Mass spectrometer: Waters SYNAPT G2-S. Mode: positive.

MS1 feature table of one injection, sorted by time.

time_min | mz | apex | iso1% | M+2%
5.16 | 325.901 | 2.5e2 | - | -
5.16 | 320.926 | 2.4e2 | - | -
5.16 | 315.899 | 2.4e2 | - | -
5.16 | 374.876 | 2.4e2 | - | -
5.16 | 314.927 | 2.3e2 | - | -
5.16 | 228.922 | 2.3e2 | - | -
5.16 | 421.833 | 2.2e2 | - | -
5.16 | 281.983 | 1.7e2 | - | -
5.16 | 353.906 | 1.5e2 | - | -
5.18 | 237.936 | 4.6e2 | - | -
5.18 | 146.031 | 3.9e2 | - | -
5.18 | 278.919 | 3.6e2 | - | -
5.18 | 190.981 | 2.7e2 | - | -
5.18 | 348.932 | 2.6e2 | - | -
5.18 | 362.903 | 2.5e2 | - | -
5.18 | 512.805 | 2.4e2 | - | -
5.18 | 336.937 | 2.2e2 | - | -
5.18 | 381.902 | 1.7e2 | - | -
5.18 | 172.977 | 1.6e2 | - | -
5.20 | 342.895 | 5.1e2 | - | -
5.20 | 354.885 | 4.9e2 | - | -
5.20 | 142.966 | 3.2e2 | - | -
5.20 | 256.938 | 2.6e2 | - | -
5.20 | 191.990 | 2.0e2 | - | -
5.20 | 358.932 | 1.9e2 | - | -
5.22 | 372.883 | 4.7e2 | - | -
5.22 | 576.811 | 4.3e2 | - | -
5.22 | 612.763 | 3.3e2 | - | -
5.22 | 248.939 | 3.2e2 | - | -
5.22 | 404.876 | 3.0e2 | - | -
5.22 | 514.879 | 2.8e2 | - | -
5.22 | 423.222 | 2.0e2 | - | -
5.23 | 350.881 | 5.2e2 | - | -
5.23 | 306.898 | 4.5e2 | - | -
5.23 | 214.919 | 4.4e2 | - | -
5.23 | 205.909 | 4.3e2 | - | -
5.23 | 416.906 | 2.7e2 | - | -
5.23 | 406.916 | 2.6e2 | - | -
5.23 | 258.926 | 2.6e2 | - | -
5.23 | 163.001 | 2.4e2 | - | -
